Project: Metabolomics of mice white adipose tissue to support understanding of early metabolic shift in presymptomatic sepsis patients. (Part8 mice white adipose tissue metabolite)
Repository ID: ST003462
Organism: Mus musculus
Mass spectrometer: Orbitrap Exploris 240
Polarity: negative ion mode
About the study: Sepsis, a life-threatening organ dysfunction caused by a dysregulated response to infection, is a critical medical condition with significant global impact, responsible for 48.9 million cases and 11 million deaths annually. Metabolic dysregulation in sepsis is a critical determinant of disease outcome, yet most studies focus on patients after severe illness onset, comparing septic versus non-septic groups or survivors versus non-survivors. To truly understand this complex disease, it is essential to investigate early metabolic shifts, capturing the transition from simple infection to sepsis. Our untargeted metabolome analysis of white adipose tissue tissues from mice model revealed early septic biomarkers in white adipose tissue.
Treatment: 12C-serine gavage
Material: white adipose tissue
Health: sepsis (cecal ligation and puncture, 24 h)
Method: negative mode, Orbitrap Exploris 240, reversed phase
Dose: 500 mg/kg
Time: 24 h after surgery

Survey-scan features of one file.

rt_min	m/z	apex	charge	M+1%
13.43	200.859	9.8e4	-	-
13.43	158.939	5.0e4	-	-
13.43	83.931	4.5e4	-	-
13.43	312.837	4.4e4	-	-
13.43	251.915	3.0e4	-	-
13.43	539.826	2.9e4	-	-
13.43	318.891	2.8e4	-	-
13.45	398.887	4.2e4	-	-
13.45	468.816	4.2e4	-	-
13.45	426.829	3.2e4	-	-
13.45	744.784	3.1e4	-	-
13.45	292.883	3.1e4	-	-
13.45	594.838	3.0e4	-	-
13.45	260.902	2.8e4	-	-
13.46	544.818	3.9e4	-	-
13.46	579.814	3.1e4	-	-
13.46	372.901	3.1e4	-	-
13.47	327.831	5.0e4	-	-
13.47	263.866	5.0e4	-	-
13.47	350.857	3.7e4	-	-
13.47	187.097	3.4e4	-	-
13.47	218.868	3.3e4	-	-
13.47	214.926	3.2e4	-	-
13.47	378.845	2.9e4	-	-
13.48	276.896	3.8e4	-	-
13.48	608.735	3.6e4	-	-
13.48	290.890	3.1e4	-	-
13.48	236.920	3.0e4	-	-
13.48	126.905	2.9e4	-	-
13.48	602.766	2.8e4	-	-
13.49	204.974	3.3e4	-	-
13.49	141.868	3.2e4	-	-
13.49	766.695	3.0e4	-	-
13.49	102.957	2.9e4	-	-
13.50	228.897	3.7e4	-	-
13.50	173.876	3.6e4	-	-
13.50	348.839	3.3e4	-	-
13.50	327.906	3.2e4	-	-
13.50	450.842	3.1e4	-	-
13.51	223.901	1.1e5	-	-
